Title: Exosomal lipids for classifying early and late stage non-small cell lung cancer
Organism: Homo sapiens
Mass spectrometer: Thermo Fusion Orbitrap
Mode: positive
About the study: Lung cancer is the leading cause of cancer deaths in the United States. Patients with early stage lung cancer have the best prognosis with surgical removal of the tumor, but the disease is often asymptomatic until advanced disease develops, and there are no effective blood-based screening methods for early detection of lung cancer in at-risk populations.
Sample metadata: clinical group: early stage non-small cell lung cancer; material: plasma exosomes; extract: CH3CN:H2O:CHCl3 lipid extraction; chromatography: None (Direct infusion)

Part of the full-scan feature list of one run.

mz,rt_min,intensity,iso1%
692.406,8.68,3.5e4,-
616.773,8.68,3.2e4,-
823.485,8.68,3.2e4,-
517.305,8.68,3.0e4,-
701.559,8.68,2.9e4,-
810.601,8.77,6.8e5,-
900.801,8.77,2.0e5,-
369.384,8.77,5.0e4,-
410.472,8.77,4.6e4,-
377.301,8.77,4.1e4,-
850.728,8.77,3.9e4,-
898.734,8.77,3.7e4,-
237.185,8.77,3.3e4,-
881.757,8.86,9.9e4,-
689.555,8.86,5.3e4,-
696.526,8.86,5.2e4,-
812.672,8.86,3.7e4,-
869.700,8.86,3.6e4,-
228.232,8.86,3.5e4,-
393.298,8.86,3.4e4,-
806.508,8.86,3.3e4,-
871.758,8.86,3.1e4,-
211.096,8.95,3.1e4,-
787.841,8.95,2.8e4,-
683.491,9.04,4.1e4,-
474.402,9.13,3.4e4,-
904.832,9.22,4.2e4,-
568.893,9.22,3.7e4,-
848.539,9.31,3.5e4,-
759.638,9.31,3.2e4,-
612.181,9.31,3.0e4,-
902.817,9.40,1.5e5,-
611.767,9.40,3.0e4,-
533.205,9.40,2.9e4,-
760.219,9.40,2.8e4,-
805.155,9.49,3.7e4,-
1215.893,9.58,5.8e4,-
804.845,9.58,5.8e4,-
765.837,9.58,3.8e4,-
762.819,9.58,3.6e4,-
211.133,9.58,3.4e4,-
636.880,9.58,3.3e4,-
191.128,9.58,3.2e4,-
204.084,9.58,3.0e4,-
288.922,9.67,3.5e4,-
561.874,9.85,4.1e4,-
595.868,9.85,4.1e4,-
397.230,10.12,3.7e4,-
